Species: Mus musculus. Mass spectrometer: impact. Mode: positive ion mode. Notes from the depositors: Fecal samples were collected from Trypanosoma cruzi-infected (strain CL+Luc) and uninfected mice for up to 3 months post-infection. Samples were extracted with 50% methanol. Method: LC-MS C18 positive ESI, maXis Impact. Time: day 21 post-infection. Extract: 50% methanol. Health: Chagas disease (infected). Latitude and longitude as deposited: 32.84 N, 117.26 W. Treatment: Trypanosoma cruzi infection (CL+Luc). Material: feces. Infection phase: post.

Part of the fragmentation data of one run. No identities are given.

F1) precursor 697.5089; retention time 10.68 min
117.0973:65 380.2509:63 389.2542:60 409.2726:100 438.2923:96 447.2966:97 467.3117:100 496.3356:64 505.3390:70 525.3555:57

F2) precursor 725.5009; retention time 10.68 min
706.1557:76 706.4900:69 706.8233:44 707.1594:22 721.4995:14 721.8332:46 722.1683:27 722.2318:11 722.4990:17 725.5013:100

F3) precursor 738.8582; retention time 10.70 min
117.0969:40 409.2705:37 431.2820:52 438.2897:39 489.3268:37 720.8278:38 735.5039:72 735.8381:100 736.1755:61 736.5035:43

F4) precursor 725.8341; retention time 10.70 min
409.2694:6 438.2914:7 496.3329:6 706.1535:39 706.4876:40 706.8225:25 707.1577:11 722.1684:7 722.4897:6 725.8361:100

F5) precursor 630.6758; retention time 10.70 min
158.9699:3 226.9575:4 438.2910:3 447.2948:3 467.3118:3 496.3285:5 627.4169:3 628.7636:3 629.0979:3 630.6749:100

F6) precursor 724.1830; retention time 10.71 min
438.2910:7 706.1544:21 706.4891:21 706.8199:11 720.8282:66 721.1628:100 721.4984:61 721.8322:32 722.1675:13 722.4905:7

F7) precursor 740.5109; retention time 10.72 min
117.0978:3 409.2711:3 431.2840:3 438.2907:3 447.2930:3 460.3054:3 467.3122:4 518.3447:3 737.5033:3 740.5112:100

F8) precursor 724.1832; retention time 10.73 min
447.2961:11 679.4612:10 706.1543:28 706.4882:24 706.8221:12 720.8290:69 721.1632:100 721.4980:63 721.8330:36 722.1680:13

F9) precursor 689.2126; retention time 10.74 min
99.0878:4 157.1270:5 233.1795:4 447.2862:5 467.3134:4 686.4620:7 686.8055:43 687.1409:54 687.4756:34 689.2111:100

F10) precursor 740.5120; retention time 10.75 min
431.2838:3 433.2809:3 438.2923:4 447.2957:3 460.3052:4 467.3127:3 489.3266:4 496.3339:3 737.5033:4 740.5129:100

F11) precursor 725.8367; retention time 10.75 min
409.2723:5 438.2926:6 447.2979:5 467.3136:6 496.3342:5 679.4633:4 706.1542:9 706.4897:9 706.8251:5 725.8371:100

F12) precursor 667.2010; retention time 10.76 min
226.9568:6 446.2879:4 475.3100:4 504.3297:4 533.3465:3 663.6924:12 663.9484:11 664.1963:5 664.4518:4 667.2010:100

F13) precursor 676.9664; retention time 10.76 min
117.0986:42 439.2841:42 569.3840:44 656.4473:61 674.4469:58 674.7018:100 674.9570:73 675.2086:42 675.4573:49 676.9623:41

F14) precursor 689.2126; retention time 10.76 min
117.0981:5 133.0916:4 175.1396:4 679.4562:4 685.7087:4 686.4537:4 686.8076:36 687.1424:47 687.4747:29 689.2128:100

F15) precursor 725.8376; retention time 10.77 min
409.2728:5 438.2930:6 447.2962:5 467.3133:6 496.3354:5 621.4224:4 679.4643:5 706.1567:5 706.4894:5 725.8375:100

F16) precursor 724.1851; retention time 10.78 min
409.2722:47 438.2924:54 447.2982:52 467.3136:53 496.3346:47 621.4228:40 679.4659:42 720.8312:70 721.1668:100 721.5001:63

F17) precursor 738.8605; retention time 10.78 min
117.0974:86 438.2923:100 447.2956:91 460.3058:89 467.3148:85 489.3256:89 518.3489:85 723.4926:87 736.4960:81 736.7455:80

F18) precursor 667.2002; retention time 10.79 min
133.0922:3 175.1396:3 447.2956:3 496.3372:3 526.3431:3 663.7007:6 663.9470:5 664.1993:5 664.4486:3 667.2016:100

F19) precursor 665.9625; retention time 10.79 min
226.9577:35 417.2690:23 467.3169:31 540.3587:28 663.4446:55 663.6948:68 663.9396:37 664.2014:26 664.4519:43 665.9621:100

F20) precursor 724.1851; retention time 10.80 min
409.2726:81 438.2924:92 447.2968:85 467.3135:100 496.3355:79 505.3371:76 563.3809:67 621.4214:66 679.4638:79 721.1659:88

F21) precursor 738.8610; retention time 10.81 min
117.0977:86 409.2725:87 431.2850:91 438.2925:98 460.3059:92 467.3146:92 489.3255:100 723.4885:96 736.7447:86 736.9960:90

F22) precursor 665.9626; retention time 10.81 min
117.0976:26 226.9566:44 438.2892:31 490.3175:25 525.3582:24 663.4447:56 663.6917:51 663.9471:40 664.4493:25 665.9612:100

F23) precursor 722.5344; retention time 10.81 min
389.2552:65 409.2715:84 438.2921:100 447.2978:84 467.3131:98 496.3341:91 505.3380:69 525.3550:74 621.4216:64 679.4628:83

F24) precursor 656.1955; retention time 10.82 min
417.2706:2 439.2812:3 482.3186:3 511.3437:3 526.3481:3 577.3857:2 652.6932:8 652.9367:6 653.1925:5 656.1940:100

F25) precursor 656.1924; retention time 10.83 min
117.0980:3 461.2972:3 468.3040:4 482.3155:3 526.3377:3 652.6870:8 652.9419:5 653.1890:4 653.4385:4 656.1933:100

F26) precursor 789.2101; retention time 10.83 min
417.2672:4 438.2915:3 467.3126:3 475.3098:4 504.3325:4 725.8375:3 740.1776:4 740.5143:4 740.8477:4 789.2107:100

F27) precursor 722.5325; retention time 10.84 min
389.2544:63 409.2711:93 438.2919:100 447.2966:92 467.3131:99 496.3330:88 505.3374:63 525.3543:76 621.4196:68 679.4634:74

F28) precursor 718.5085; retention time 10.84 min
389.2535:86 409.2707:90 438.2920:97 447.2950:100 467.3121:86 496.3309:75 505.3381:75 525.3533:68 621.4217:70 679.4624:69

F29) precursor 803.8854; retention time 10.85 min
117.0984:3 175.1378:3 410.2622:3 438.2942:3 468.3054:3 497.3253:3 555.3681:3 725.8368:4 740.5061:3 803.8846:100

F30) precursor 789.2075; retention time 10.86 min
409.2692:3 438.2882:3 446.2890:3 467.3087:3 475.3092:3 504.3252:3 562.3692:3 740.1719:3 740.5076:4 789.2072:100

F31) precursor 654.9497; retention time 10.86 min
389.2454:32 431.2846:33 453.2959:30 461.2908:33 467.3131:32 489.3195:34 504.3299:33 652.4350:53 652.6846:100 652.9345:71

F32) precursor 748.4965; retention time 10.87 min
725.4982:92 725.8329:100 726.1670:65 726.5021:32 726.8358:15 727.1711:6 744.8430:13 745.1773:16 745.5131:11 745.8387:5

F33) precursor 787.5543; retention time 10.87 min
99.0875:65 117.0968:91 438.2903:68 467.3110:66 504.3292:100 621.4173:65 737.5012:69 740.1756:65 740.5127:96 784.5347:71

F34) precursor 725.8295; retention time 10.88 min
409.2665:4 438.2877:5 447.2922:4 467.3079:4 496.3288:4 505.3330:3 525.3497:3 621.4158:3 679.4558:4 725.8294:100

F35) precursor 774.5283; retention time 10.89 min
409.2656:3 438.2889:3 447.2943:3 482.3156:3 511.3339:3 725.4982:7 725.8287:10 726.1655:5 737.4998:3 774.5281:100

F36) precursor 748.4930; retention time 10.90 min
725.4959:93 725.8301:100 726.1638:75 726.4990:34 726.8348:16 727.1658:6 744.8391:23 745.1758:26 745.5107:17 745.8406:11

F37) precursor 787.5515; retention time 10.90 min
117.0959:93 409.2665:80 447.2946:85 467.3072:86 504.3291:82 505.3326:75 533.3472:100 737.4977:75 740.5052:86 784.5294:82

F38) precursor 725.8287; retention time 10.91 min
409.2665:4 438.2880:4 447.2916:4 467.3074:4 496.3285:4 505.3326:3 525.3494:4 621.4155:3 679.4553:4 725.8288:100

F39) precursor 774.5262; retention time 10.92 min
424.2724:3 453.2915:3 467.3112:3 482.3150:4 511.3351:3 725.4950:6 725.8294:8 726.1638:5 737.4966:3 774.5269:100

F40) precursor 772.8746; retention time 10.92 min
438.2872:46 453.2903:43 467.3092:34 482.3126:41 511.3317:37 725.4966:74 725.8281:100 726.1633:72 769.5201:45 769.8549:53

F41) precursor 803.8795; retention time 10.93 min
99.0866:3 439.2768:3 467.3078:3 496.3266:3 497.3203:3 526.3389:3 555.3599:3 725.4893:3 725.8282:3 803.8779:100

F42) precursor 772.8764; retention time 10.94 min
117.0963:43 424.2759:39 438.2895:41 453.2917:44 467.3077:45 496.3314:38 540.3562:43 725.4960:57 725.8290:100 726.1656:57

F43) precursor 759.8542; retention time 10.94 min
117.0965:5 438.2871:4 447.2954:4 467.3083:4 489.3217:4 740.1712:16 740.5081:18 740.8418:11 741.1782:4 759.8526:100

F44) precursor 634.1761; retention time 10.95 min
158.9698:6 226.9544:16 395.2525:4 504.3286:3 630.6716:4 630.9286:4 631.1729:4 631.4053:8 632.4006:3 634.1746:100

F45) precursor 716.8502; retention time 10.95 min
117.0968:30 409.2669:37 438.2890:45 447.2925:34 467.3105:36 496.3313:32 714.4727:61 714.7263:100 714.9761:92 715.2281:51

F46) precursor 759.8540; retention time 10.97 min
431.2808:4 438.2892:4 460.3008:3 489.3257:3 496.3308:3 518.3433:4 740.1750:7 740.5084:10 740.8436:5 759.8555:100

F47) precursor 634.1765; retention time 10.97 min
90.9833:3 158.9683:4 175.1372:2 226.9556:12 612.4079:2 630.9249:3 631.1747:4 631.4042:6 632.4060:2 634.1754:100

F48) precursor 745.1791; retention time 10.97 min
467.3101:10 496.3323:8 725.4982:81 725.8319:82 726.1665:56 726.5006:25 726.8391:8 741.5120:20 741.8449:11 745.1799:100

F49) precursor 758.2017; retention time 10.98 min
438.2893:26 460.3030:30 489.3206:27 737.5026:28 740.1778:30 740.5063:38 754.8483:76 755.1847:100 755.5191:61 755.8512:35

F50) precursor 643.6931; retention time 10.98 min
117.0958:37 409.2695:43 438.2864:49 467.3109:64 496.3336:55 518.3456:42 525.3475:41 640.4055:100 640.9078:94 641.4136:98

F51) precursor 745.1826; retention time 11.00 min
409.2716:6 438.2937:7 467.3113:6 725.5001:43 725.8333:44 726.1692:27 726.5010:11 726.8360:6 741.5122:7 745.1820:100

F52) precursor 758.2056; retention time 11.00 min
117.0969:44 431.2808:50 438.2910:47 460.3062:51 467.3089:46 489.3222:46 518.3425:47 754.8525:49 755.1830:100 755.5214:64

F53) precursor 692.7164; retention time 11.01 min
504.3307:3 533.3513:3 678.2109:3 678.4574:3 689.2150:8 689.4626:8 689.7153:5 689.9596:3 690.4531:3 692.7145:100

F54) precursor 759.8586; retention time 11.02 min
402.2614:2 409.2710:3 431.2826:4 438.2938:3 460.3041:4 467.3134:3 489.3232:3 496.3318:3 737.5087:2 759.8588:100

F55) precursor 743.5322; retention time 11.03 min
438.2921:13 467.3113:12 725.5018:33 725.8372:30 726.1696:14 740.1767:64 740.5112:100 740.8464:61 741.1805:30 741.5140:12

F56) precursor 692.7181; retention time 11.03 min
117.0979:4 133.0913:4 432.2719:4 446.2874:3 460.3047:3 555.3644:3 689.2183:4 689.4624:9 689.7134:4 692.7181:100

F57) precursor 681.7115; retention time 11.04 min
424.2757:3 439.2824:3 577.3865:3 667.4504:5 678.2084:16 678.4600:16 678.7050:8 678.9578:5 679.4587:4 681.7109:100

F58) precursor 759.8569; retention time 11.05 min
117.0958:2 402.2632:3 409.2698:3 431.2841:4 438.2910:4 460.3023:3 489.3262:4 496.3333:3 525.3516:2 759.8574:100

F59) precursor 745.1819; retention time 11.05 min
409.2704:5 438.2903:7 467.3131:6 496.3321:5 525.3546:5 725.5007:9 725.8345:12 726.1669:6 737.5027:4 745.1816:100

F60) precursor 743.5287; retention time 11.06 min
409.2702:27 438.2901:28 467.3103:25 496.3317:23 725.5010:29 725.8348:31 740.1761:57 740.5078:100 740.8431:57 741.1779:34

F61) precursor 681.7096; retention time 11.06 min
497.3285:3 533.3480:3 555.3651:3 667.1992:4 678.2043:11 678.4567:10 678.7018:6 678.9588:4 679.4580:4 681.7079:100

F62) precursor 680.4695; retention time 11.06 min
446.2872:20 497.3260:20 621.4189:21 677.4116:75 677.9556:60 678.2049:100 678.4503:97 678.7006:38 678.9523:20 680.4615:46

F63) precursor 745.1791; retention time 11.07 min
409.2690:5 438.2897:6 447.2942:4 467.3099:6 496.3299:5 525.3508:5 725.4961:6 725.8297:6 737.4999:5 745.1783:100

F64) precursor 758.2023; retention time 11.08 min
117.0970:90 431.2816:85 438.2876:100 447.2933:65 460.3015:80 467.3110:72 489.3227:83 496.3310:83 518.3444:63 737.5004:85

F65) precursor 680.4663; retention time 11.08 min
395.2532:24 490.3131:21 563.3666:21 677.4113:92 677.9535:76 678.1984:97 678.4538:100 678.7077:49 678.9436:26 680.4612:58

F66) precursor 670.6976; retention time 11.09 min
409.2710:3 497.3230:4 584.3773:3 667.1952:19 667.4498:17 667.7000:10 667.7866:5 667.9439:7 668.4542:3 670.7003:100

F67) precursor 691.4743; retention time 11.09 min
117.0974:39 496.3294:40 670.9539:67 671.2006:79 671.4569:44 688.4662:37 688.9577:41 689.2045:64 689.4490:73 691.4684:100

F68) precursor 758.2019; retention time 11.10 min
117.0965:100 409.2684:71 431.2791:85 433.2785:65 438.2884:92 460.3051:100 467.3093:77 489.3216:87 496.3308:89 518.3433:66

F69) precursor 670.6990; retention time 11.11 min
497.3250:3 511.3430:3 577.3745:3 613.4111:4 667.1964:14 667.4427:14 667.6981:8 667.7901:3 667.9530:4 670.6993:100

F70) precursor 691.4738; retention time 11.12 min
438.2888:25 460.3055:22 496.3313:23 525.3544:25 670.6964:33 670.9504:100 671.1972:35 689.2093:32 689.4542:45 691.4683:70

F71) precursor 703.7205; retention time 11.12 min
117.0969:5 158.9689:4 226.9547:13 380.2439:5 438.7917:5 467.3063:8 525.3538:5 670.4453:5 701.4744:5 703.7176:100

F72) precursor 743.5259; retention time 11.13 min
409.2668:77 438.2878:100 447.2924:77 467.3088:97 496.3286:87 525.3501:76 621.4162:64 679.4579:68 737.4982:80 740.5033:70

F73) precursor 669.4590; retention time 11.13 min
226.9540:43 665.9575:39 666.2061:84 666.4539:86 666.7042:37 666.9451:77 667.1933:93 667.4506:100 667.6978:34 667.7891:25

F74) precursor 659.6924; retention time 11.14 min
504.3255:3 511.3395:3 533.3461:3 655.9361:4 656.1888:28 656.4398:27 656.6900:21 656.9424:6 657.4367:3 659.6928:100

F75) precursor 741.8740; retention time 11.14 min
409.2681:88 438.2891:100 447.2923:68 467.3094:94 496.3295:88 496.8320:54 525.3505:82 554.3735:61 679.4581:63 737.4998:74

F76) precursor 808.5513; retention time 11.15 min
438.2921:3 446.2889:3 475.3079:3 504.3271:3 744.8444:4 745.1823:2 759.5178:6 759.8551:5 760.1906:3 808.5520:100

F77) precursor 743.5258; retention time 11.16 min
380.2474:55 409.2683:71 438.2882:100 447.2927:61 467.3091:93 496.3295:88 525.3494:69 621.4177:56 679.4581:58 737.4987:69

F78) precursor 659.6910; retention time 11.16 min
468.3022:4 554.3703:3 584.3871:3 655.9507:3 656.1906:14 656.4379:18 656.6894:10 656.9392:6 657.1917:3 659.6917:100

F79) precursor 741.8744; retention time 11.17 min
409.2689:77 438.2879:100 447.2909:59 467.3096:90 496.3292:89 505.3344:53 525.3500:62 621.4170:55 679.4565:60 737.4997:65

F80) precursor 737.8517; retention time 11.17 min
380.2483:58 389.2529:68 409.2686:79 438.2874:100 447.2909:68 467.3102:78 496.3306:76 505.3364:63 525.3515:63 621.4164:63

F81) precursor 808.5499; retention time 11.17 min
417.2676:2 446.2855:3 467.3080:3 496.3306:3 525.3477:2 745.1763:4 759.5173:3 759.8528:4 760.1893:3 808.5514:100

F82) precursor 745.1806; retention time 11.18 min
409.2690:4 438.2894:5 447.2937:4 467.3103:5 496.3316:5 525.3527:4 554.3740:3 679.4604:3 737.5008:4 745.1805:100

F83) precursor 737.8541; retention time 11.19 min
117.0976:62 409.2695:100 438.2910:100 447.2945:73 467.3107:79 496.3312:83 505.3369:64 525.3525:63 621.4182:58 679.4590:58

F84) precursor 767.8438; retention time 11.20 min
744.8467:93 745.1807:100 745.5161:66 745.8498:41 746.1816:17 746.5245:4 764.1937:14 764.5258:20 764.8615:13 765.1913:10

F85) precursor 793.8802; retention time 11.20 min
453.2931:5 467.3117:4 511.3354:4 540.3601:4 744.8434:12 745.1805:18 745.5154:9 745.8493:5 774.5375:5 793.8799:100

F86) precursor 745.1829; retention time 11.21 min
380.2499:3 409.2710:5 438.2913:5 447.2963:3 467.3126:5 496.3327:5 525.3547:4 679.4624:3 737.5035:4 745.1832:100

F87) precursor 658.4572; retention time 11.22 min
117.0982:31 380.2504:37 453.2996:33 467.3136:41 525.3555:36 584.3890:33 655.9451:93 656.1976:82 656.4433:100 656.6906:55

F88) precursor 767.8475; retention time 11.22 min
744.8485:86 745.1837:100 745.5172:71 745.8520:35 746.1835:15 746.5200:7 764.1921:22 764.5292:30 764.8646:22 765.1982:14

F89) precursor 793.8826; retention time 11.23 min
424.2725:3 467.3116:4 511.3412:3 525.3517:3 540.3608:3 744.8481:9 745.1860:10 745.5131:7 745.8569:3 793.8815:100

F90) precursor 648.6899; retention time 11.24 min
438.2952:3 453.2932:3 525.3544:3 540.3595:3 645.1840:8 645.4369:11 645.6910:7 646.4315:6 646.9306:3 648.6888:100

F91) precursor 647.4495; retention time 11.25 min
133.0914:22 453.2956:17 467.3077:16 496.3394:18 634.4294:18 644.9335:92 645.1828:92 645.4340:100 645.6857:55 645.9359:25

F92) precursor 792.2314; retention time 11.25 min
117.0980:22 482.3156:26 496.3323:24 511.3382:21 540.3555:23 737.5046:24 744.8478:82 745.1816:100 745.5193:64 745.8521:27

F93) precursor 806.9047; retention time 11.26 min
117.0970:100 157.1283:72 417.2645:57 438.2962:53 446.2886:55 447.2999:55 467.3088:52 482.3160:51 504.3303:75 591.3932:60

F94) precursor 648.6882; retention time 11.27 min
438.2922:3 475.3119:3 477.3085:2 482.3148:3 525.3564:2 645.1866:8 645.4337:9 645.9308:3 646.4272:5 648.6896:100

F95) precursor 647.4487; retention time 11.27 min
438.2904:20 475.3041:19 496.3385:20 497.3278:17 525.3547:28 540.3607:17 644.9362:56 645.1837:100 645.4355:60 645.6857:54

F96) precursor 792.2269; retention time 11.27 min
117.0974:37 409.2711:31 424.2764:33 453.2939:34 467.3130:29 511.3364:27 744.8446:67 745.1807:100 745.5123:61 745.8472:28

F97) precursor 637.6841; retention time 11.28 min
158.9688:12 226.9546:22 496.3305:5 634.1788:43 634.4276:40 634.6796:20 634.9295:9 635.1799:5 635.4168:6 637.6827:100

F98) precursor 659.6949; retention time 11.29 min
380.2538:2 409.2669:3 438.2898:3 467.3095:3 467.8104:2 496.3347:2 512.3265:2 525.8552:2 554.3719:2 659.6952:100

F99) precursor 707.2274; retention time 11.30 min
670.4423:8 692.7189:8 692.9570:7 703.7212:20 703.9668:18 704.2292:17 704.4777:9 704.9724:7 705.4688:10 707.2234:100

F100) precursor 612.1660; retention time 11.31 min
90.9841:4 158.9699:4 467.3104:5 511.3361:3 525.3529:4 554.3698:4 609.3844:3 609.4185:4 609.7562:4 612.1649:100
